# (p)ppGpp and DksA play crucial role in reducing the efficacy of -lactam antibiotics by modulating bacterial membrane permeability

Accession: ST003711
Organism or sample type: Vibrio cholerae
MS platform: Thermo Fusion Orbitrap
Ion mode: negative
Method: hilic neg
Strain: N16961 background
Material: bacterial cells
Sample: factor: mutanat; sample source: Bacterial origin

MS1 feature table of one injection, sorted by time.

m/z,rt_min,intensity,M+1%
312.849,20.53,8.0e3,-
498.735,20.53,7.4e3,-
384.727,20.53,6.8e3,-
484.758,20.53,5.8e3,-
212.874,20.56,1.5e4,-
424.802,20.56,1.3e4,-
446.763,20.56,6.2e3,-
580.681,20.56,6.1e3,-
442.685,20.56,5.4e3,-
99.926,20.56,4.9e3,-
274.835,20.59,1.0e4,-
294.820,20.59,9.1e3,-
434.755,20.59,6.2e3,-
134.894,20.62,6.0e4,-
272.838,20.62,1.9e4,-
384.784,20.62,8.9e3,-
212.957,20.62,8.8e3,-
348.786,20.62,8.6e3,-
336.818,20.62,5.5e3,-
211.134,20.62,4.9e3,-
232.837,20.65,1.4e4,-
136.923,20.65,1.3e4,-
468.727,20.65,6.7e3,-
458.716,20.65,6.6e3,-
520.696,20.65,5.5e3,-
134.926,20.68,4.2e4,-
230.845,20.68,1.4e4,-
496.651,20.68,9.4e3,-
386.781,20.68,9.1e3,-
422.719,20.68,8.9e3,-
108.021,20.68,5.4e3,-
220.887,20.71,1.4e4,-
404.747,20.71,9.9e3,-
482.761,20.71,7.3e3,-
322.802,20.71,7.2e3,-
394.795,20.71,5.2e3,-
134.894,20.74,5.7e4,-
310.794,20.74,1.8e4,-
302.781,20.74,1.7e4,-
328.817,20.74,1.6e4,-
484.701,20.74,7.5e3,-
426.794,20.77,9.7e3,-
420.779,20.77,7.3e3,-
458.659,20.77,5.0e3,-
346.789,20.80,2.4e4,-
400.758,20.80,1.4e4,-
418.781,20.80,6.3e3,-
93.009,20.80,6.0e3,-
151.040,20.80,5.6e3,-
558.691,20.80,5.1e3,-
500.732,20.80,5.0e3,-
348.768,20.83,1.1e4,-
428.792,20.83,9.5e3,-
476.688,20.83,7.7e3,-
558.634,20.83,7.2e3,-
534.589,20.83,5.2e3,-
444.766,20.86,1.5e4,-
324.741,20.86,1.3e4,-
362.737,20.86,6.4e3,-
306.775,20.86,5.8e3,-
186.829,20.86,5.0e3,-
436.753,20.89,8.3e3,-
386.724,20.89,7.6e3,-
520.678,20.89,6.5e3,-
157.052,20.89,5.7e3,-
518.698,20.92,8.6e3,-
554.610,20.92,7.7e3,-
402.750,20.92,7.1e3,-
576.658,20.92,5.6e3,-
230.840,20.95,1.9e4,-
161.945,20.95,1.4e4,-
304.778,20.95,1.3e4,-
346.771,20.95,1.3e4,-
378.711,20.95,8.7e3,-
250.809,20.95,8.5e3,-
452.643,20.95,5.8e3,-
406.745,20.95,5.5e3,-
108.021,20.95,5.2e3,-
94.925,20.98,3.4e4,-
418.724,20.98,1.4e4,-
330.815,20.98,1.2e4,-
376.713,20.98,8.3e3,-
476.682,20.98,4.8e3,-
248.811,21.00,3.1e4,-
169.877,21.00,1.1e4,-
117.955,21.00,8.7e3,-
550.619,21.00,6.3e3,-
444.683,21.00,5.0e3,-
246.814,21.03,4.1e4,-
320.747,21.03,2.6e4,-
304.773,21.03,1.5e4,-
288.804,21.03,8.9e3,-
578.655,21.03,5.6e3,-
98.967,21.06,5.3e4,-
420.721,21.06,1.7e4,-
460.657,21.06,7.7e3,-
496.633,21.06,7.0e3,-
542.660,21.06,6.4e3,-
534.646,21.06,6.4e3,-
114.980,21.09,3.2e4,-
492.657,21.09,6.7e3,-
360.739,21.09,6.5e3,-
436.669,21.09,6.2e3,-
187.098,21.09,5.3e3,-
400.672,21.09,5.2e3,-
134.894,21.12,5.5e4,-
322.744,21.12,3.1e4,-
460.714,21.12,6.7e3,-
394.737,21.12,6.6e3,-
474.690,21.12,6.3e3,-
594.628,21.12,5.3e3,-
536.643,21.12,4.9e3,-
127.001,21.15,3.7e4,-
502.724,21.15,7.6e3,-
136.991,21.15,5.2e3,-
120.057,21.15,5.0e3,-
450.646,21.18,5.1e3,-
504.704,21.18,4.9e3,-
498.649,21.18,4.8e3,-
380.703,21.21,1.0e4,-
572.581,21.21,6.3e3,-
518.615,21.24,5.4e3,-
370.991,21.24,4.9e3,-
474.604,21.27,8.0e3,-
320.804,21.30,7.6e3,-
480.677,21.30,6.7e3,-
164.021,21.30,5.0e3,-
566.589,21.33,6.9e3,-
516.701,21.33,6.6e3,-
398.674,21.36,1.2e4,-
394.679,21.36,1.2e4,-
169.877,21.36,8.4e3,-
308.767,21.36,7.6e3,-
118.918,21.36,6.6e3,-
306.770,21.39,1.6e4,-
552.613,21.39,7.8e3,-
78.919,21.39,5.6e3,-
494.654,21.42,1.0e4,-
470.667,21.42,5.8e3,-
406.745,21.42,5.5e3,-
454.635,21.45,1.1e4,-
570.584,21.45,8.3e3,-
108.021,21.45,6.0e3,-
378.705,21.45,6.0e3,-
145.087,21.45,5.1e3,-
592.631,21.48,5.8e3,-
194.906,21.48,5.6e3,-
280.888,21.51,8.9e3,-
100.964,21.51,4.9e3,-
396.677,21.54,1.9e4,-
472.607,21.54,1.6e4,-
382.700,21.54,8.0e3,-
74.962,21.54,5.8e3,-
668.478,21.54,5.6e3,-
544.599,21.54,5.6e3,-
200.174,21.54,4.9e3,-
498.631,21.54,4.8e3,-
252.979,21.54,4.8e3,-
352.213,21.57,5.0e3,-
550.618,21.60,5.4e3,-
387.276,21.60,4.9e3,-
478.680,21.62,8.0e3,-
502.724,21.62,4.9e3,-
528.568,21.65,8.3e3,-
568.586,21.68,8.2e3,-
376.684,21.68,6.5e3,-
169.877,21.71,8.2e3,-
418.326,21.71,6.6e3,-
420.965,21.71,4.9e3,-
456.632,21.74,1.0e4,-
157.052,21.74,5.7e3,-
127.001,21.77,5.5e4,-
128.959,21.77,3.4e4,-
296.919,21.77,5.5e3,-
264.914,21.77,5.1e3,-
110.036,21.77,4.8e3,-
159.992,21.80,6.7e3,-
398.731,21.83,7.2e3,-
450.617,21.83,6.4e3,-
608.492,21.83,4.8e3,-
178.842,21.86,6.3e3,-
340.773,21.86,5.8e3,-
154.947,21.89,5.3e3,-
131.071,21.89,5.0e3,-
154.037,21.89,4.8e3,-
354.820,21.92,6.1e3,-
646.496,21.92,6.0e3,-
586.529,21.92,5.5e3,-
826.297,21.92,5.1e3,-
199.805,21.95,4.6e4,-
602.501,21.95,1.1e4,-
330.776,21.95,6.3e3,-
546.596,21.95,5.3e3,-
370.852,21.95,5.1e3,-
538.526,21.98,1.1e4,-
108.021,21.98,6.5e3,-
770.334,21.98,5.8e3,-
193.816,21.98,4.9e3,-
532.563,21.98,4.8e3,-
664.455,22.01,6.6e3,-
